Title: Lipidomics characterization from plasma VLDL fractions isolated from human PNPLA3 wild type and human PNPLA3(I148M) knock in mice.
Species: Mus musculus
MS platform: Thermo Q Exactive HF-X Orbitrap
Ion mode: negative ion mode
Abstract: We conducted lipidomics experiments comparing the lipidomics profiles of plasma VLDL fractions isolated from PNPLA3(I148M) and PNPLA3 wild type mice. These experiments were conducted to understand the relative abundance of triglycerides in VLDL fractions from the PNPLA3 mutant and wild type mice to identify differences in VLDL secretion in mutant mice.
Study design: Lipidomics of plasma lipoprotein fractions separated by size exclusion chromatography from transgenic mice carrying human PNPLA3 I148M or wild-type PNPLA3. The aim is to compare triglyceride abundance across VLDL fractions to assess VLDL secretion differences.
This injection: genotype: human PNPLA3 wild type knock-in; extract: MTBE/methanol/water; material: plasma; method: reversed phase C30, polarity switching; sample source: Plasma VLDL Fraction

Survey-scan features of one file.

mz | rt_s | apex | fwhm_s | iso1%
584.841 | 339 | 7.2e4 | 67 | -
346.997 | 343 | 7.1e4 | 23 | -
250.160 | 345 | 7.1e4 | 20 | -
248.729 | 346 | 1.0e5 | 5 | -
249.117 | 346 | 7.5e4 | 8 | -
224.997 | 348 | 1.2e5 | 18 | -
230.956 | 351 | 7.6e4 | 13 | -
348.859 | 353 | 1.5e5 | 8 | -
236.930 | 353 | 1.3e5 | 4 | -
554.383 | 356 | 8.9e4 | 13 | -
248.949 | 357 | 2.2e5 | 33 | -
249.005 | 358 | 2.4e5 | 16 | -
248.830 | 358 | 8.2e4 | 13 | -
540.924 | 358 | 7.3e4 | 20 | -
249.014 | 359 | 7.6e4 | 9 | -
583.382 | 362 | 1.2e5 | 12 | -
248.941 | 369 | 2.7e5 | 12 | -
466.331 | 371 | 7.9e4 | 9 | -
349.874 | 374 | 7.9e4 | 29 | -
248.936 | 375 | 8.5e4 | 7 | -
248.945 | 381 | 2.1e5 | 10 | -
236.930 | 384 | 1.2e5 | 10 | -
285.909 | 384 | 9.7e4 | 13 | -
245.989 | 388 | 7.3e4 | 6 | -
504.876 | 389 | 8.6e4 | 12 | -
503.907 | 389 | 7.2e4 | 14 | -
576.882 | 390 | 1.5e5 | 20 | -
668.842 | 390 | 1.5e5 | 18 | -
598.922 | 390 | 1.1e5 | 19 | -
372.114 | 390 | 7.9e4 | 6 | -
542.921 | 390 | 7.2e4 | 6 | -
550.945 | 390 | 2.3e5 | 21 | -
634.881 | 390 | 1.8e5 | 24 | -
492.856 | 390 | 1.4e5 | 33 | -
248.730 | 390 | 1.2e5 | 21 | -
571.893 | 390 | 1.1e5 | 19 | -
589.904 | 390 | 1.1e5 | 20 | -
670.838 | 390 | 1.0e5 | 28 | -
249.964 | 390 | 9.9e4 | 8 | -
584.841 | 390 | 9.5e4 | 34 | -
655.829 | 390 | 8.8e4 | 17 | -
553.880 | 390 | 7.6e4 | 7 | -
236.106 | 390 | 7.3e4 | 11 | -
626.856 | 390 | 7.1e4 | 12 | -
248.949 | 391 | 2.0e5 | 18 | -
500.907 | 391 | 1.8e5 | 26 | -
616.870 | 391 | 1.7e5 | 19 | -
472.936 | 391 | 1.5e5 | 29 | -
490.859 | 391 | 1.2e5 | 26 | -
566.892 | 391 | 8.1e4 | 19 | -
519.919 | 391 | 7.9e4 | 8 | -
544.848 | 391 | 7.4e4 | 26 | -
540.834 | 391 | 7.4e4 | 9 | -
255.233 | 391 | 7.3e4 | 7 | -
224.997 | 392 | 1.1e5 | 6 | -
660.817 | 392 | 8.2e4 | 19 | -
247.795 | 392 | 7.8e4 | 34 | -
242.177 | 392 | 7.7e4 | 33 | -
477.305 | 393 | 1.7e5 | 9 | -
688.958 | 393 | 8.6e4 | 15 | -
478.308 | 394 | 1.0e5 | 7 | -
251.092 | 395 | 9.6e4 | 42 | -
463.290 | 396 | 1.0e5 | 9 | -
456.898 | 397 | 1.3e5 | 31 | -
607.852 | 397 | 1.1e5 | 18 | -
239.067 | 397 | 7.1e4 | 7 | -
550.881 | 398 | 2.3e5 | 44 | -
652.829 | 398 | 2.3e5 | 21 | -
638.813 | 398 | 1.6e5 | 21 | -
590.898 | 398 | 1.6e5 | 20 | -
586.838 | 398 | 1.4e5 | 29 | -
542.854 | 398 | 1.2e5 | 32 | -
690.784 | 398 | 1.1e5 | 64 | -
588.835 | 398 | 1.1e5 | 30 | -
354.302 | 398 | 1.1e5 | 7 | -
534.867 | 398 | 1.1e5 | 11 | -
494.853 | 398 | 1.0e5 | 56 | -
532.932 | 398 | 7.7e4 | 22 | -
245.989 | 398 | 7.7e4 | 12 | -
468.942 | 398 | 3.2e5 | 26 | -
470.939 | 398 | 3.2e5 | 19 | -
568.893 | 398 | 2.8e5 | 19 | -
536.864 | 398 | 2.5e5 | 24 | -
540.858 | 398 | 2.2e5 | 33 | -
642.807 | 398 | 2.0e5 | 17 | -
844.948 | 398 | 1.7e5 | 17 | -
636.878 | 398 | 1.6e5 | 9 | -
556.871 | 398 | 1.6e5 | 13 | -
554.939 | 398 | 1.4e5 | 20 | -
508.893 | 398 | 1.4e5 | 16 | -
486.952 | 398 | 1.3e5 | 28 | -
506.872 | 398 | 1.2e5 | 18 | 51
480.960 | 398 | 1.2e5 | 17 | -
472.911 | 398 | 9.9e4 | 30 | -
722.462 | 398 | 9.1e4 | 14 | -
396.892 | 398 | 8.9e4 | 14 | -
470.913 | 398 | 8.7e4 | 27 | -
574.819 | 398 | 8.3e4 | 46 | -
674.771 | 398 | 7.6e4 | 5 | -
508.869 | 398 | 7.5e4 | 35 | -
422.937 | 398 | 7.4e4 | 12 | -
304.914 | 398 | 7.4e4 | 9 | -
640.810 | 399 | 2.3e5 | 22 | -
624.859 | 399 | 2.3e5 | 29 | 27
482.958 | 399 | 2.2e5 | 38 | -
224.992 | 399 | 1.4e5 | 26 | -
688.787 | 399 | 1.2e5 | 25 | -
602.916 | 399 | 1.2e5 | 15 | -
548.883 | 399 | 1.1e5 | 30 | -
253.145 | 399 | 1.1e5 | 20 | -
522.910 | 399 | 1.1e5 | 16 | -
600.919 | 399 | 1.0e5 | 29 | -
650.831 | 399 | 9.9e4 | 20 | -
638.875 | 399 | 9.8e4 | 16 | -
474.907 | 399 | 9.4e4 | 18 | -
686.790 | 399 | 9.1e4 | 17 | -
623.865 | 399 | 8.9e4 | 20 | -
564.895 | 399 | 7.8e4 | 14 | -
384.949 | 399 | 7.4e4 | 36 | -
267.068 | 399 | 7.3e4 | 24 | -
376.068 | 399 | 7.3e4 | 6 | -
538.861 | 400 | 2.5e5 | 60 | -
484.955 | 400 | 2.3e5 | 24 | -
552.943 | 400 | 2.3e5 | 20 | -
582.909 | 400 | 2.1e5 | 23 | -
602.854 | 400 | 1.8e5 | 19 | -
534.932 | 400 | 1.8e5 | 20 | -
514.922 | 400 | 1.7e5 | 20 | -
540.924 | 400 | 1.7e5 | 18 | -
458.895 | 400 | 1.5e5 | 19 | -
632.883 | 400 | 1.5e5 | 14 | -
548.948 | 400 | 1.4e5 | 25 | -
466.945 | 400 | 1.4e5 | 42 | -
281.249 | 400 | 1.3e5 | 8 | -
644.804 | 400 | 1.3e5 | 25 | -
249.964 | 400 | 1.2e5 | 9 | -
590.832 | 400 | 1.0e5 | 32 | -
325.184 | 400 | 1.0e5 | 44 | -
572.822 | 400 | 9.6e4 | 46 | -
794.951 | 400 | 9.5e4 | 11 | -
504.877 | 400 | 9.4e4 | 10 | -
692.781 | 400 | 9.2e4 | 22 | -
612.840 | 400 | 8.8e4 | 11 | -
285.909 | 401 | 7.7e4 | 9 | -
460.892 | 402 | 9.6e4 | 56 | -
343.124 | 402 | 8.1e4 | 14 | -
249.964 | 403 | 7.2e4 | 7 | -
248.945 | 404 | 2.9e5 | 58 | -
208.073 | 404 | 8.4e4 | 35 | -
348.882 | 404 | 7.6e4 | 11 | -
236.930 | 405 | 1.3e5 | 13 | -
477.305 | 405 | 1.2e5 | 5 | -
666.844 | 405 | 8.7e4 | 34 | -
367.135 | 405 | 7.1e4 | 12 | -
248.932 | 408 | 1.1e5 | 4 | -
248.830 | 408 | 9.5e4 | 47 | -
249.220 | 408 | 8.8e4 | 7 | -
347.876 | 408 | 8.6e4 | 12 | -
262.990 | 409 | 9.9e4 | 53 | -
249.214 | 413 | 8.6e4 | 11 | -
245.989 | 413 | 8.0e4 | 14 | -
392.820 | 413 | 7.7e4 | 25 | -
243.060 | 415 | 9.0e4 | 33 | -
838.949 | 416 | 7.4e4 | 38 | -
248.827 | 418 | 1.2e5 | 33 | -
248.997 | 419 | 3.1e5 | 56 | -
248.932 | 419 | 8.8e4 | 8 | -
248.941 | 420 | 3.1e5 | 111 | -
250.981 | 420 | 9.0e4 | 8 | -
224.996 | 421 | 1.2e5 | 23 | -
736.587 | 421 | 7.6e4 | 31 | -
284.943 | 421 | 7.4e4 | 8 | -
249.002 | 425 | 2.8e5 | 50 | -
534.867 | 425 | 7.8e4 | 16 | -
357.117 | 425 | 7.2e4 | 39 | -
590.832 | 425 | 7.2e4 | 6 | -
212.965 | 425 | 7.1e4 | 26 | -
249.006 | 426 | 3.2e5 | 63 | -
248.937 | 426 | 1.7e5 | 32 | -
248.731 | 426 | 1.6e5 | 34 | -
250.160 | 426 | 1.0e5 | 26 | -
287.070 | 426 | 7.6e4 | 9 | -
346.885 | 427 | 7.7e4 | 27 | -
376.068 | 427 | 7.3e4 | 26 | -
346.997 | 428 | 7.4e4 | 19 | -
581.364 | 430 | 3.3e5 | 7 | 44
210.884 | 430 | 3.3e5 | 5 | -
212.882 | 430 | 2.6e5 | 5 | -
346.860 | 430 | 8.6e4 | 58 | -
245.989 | 430 | 7.4e4 | 17 | -
533.293 | 431 | 2.3e5 | 7 | 30
249.010 | 432 | 1.4e5 | 11 | -
601.280 | 432 | 1.1e5 | 6 | -
491.321 | 433 | 1.3e5 | 6 | -
396.892 | 433 | 9.0e4 | 8 | -
242.177 | 434 | 8.5e4 | 47 | -
299.098 | 435 | 8.2e4 | 17 | -
623.865 | 436 | 8.0e4 | 26 | -
294.954 | 437 | 8.3e4 | 17 | -
735.583 | 440 | 2.0e5 | 28 | -
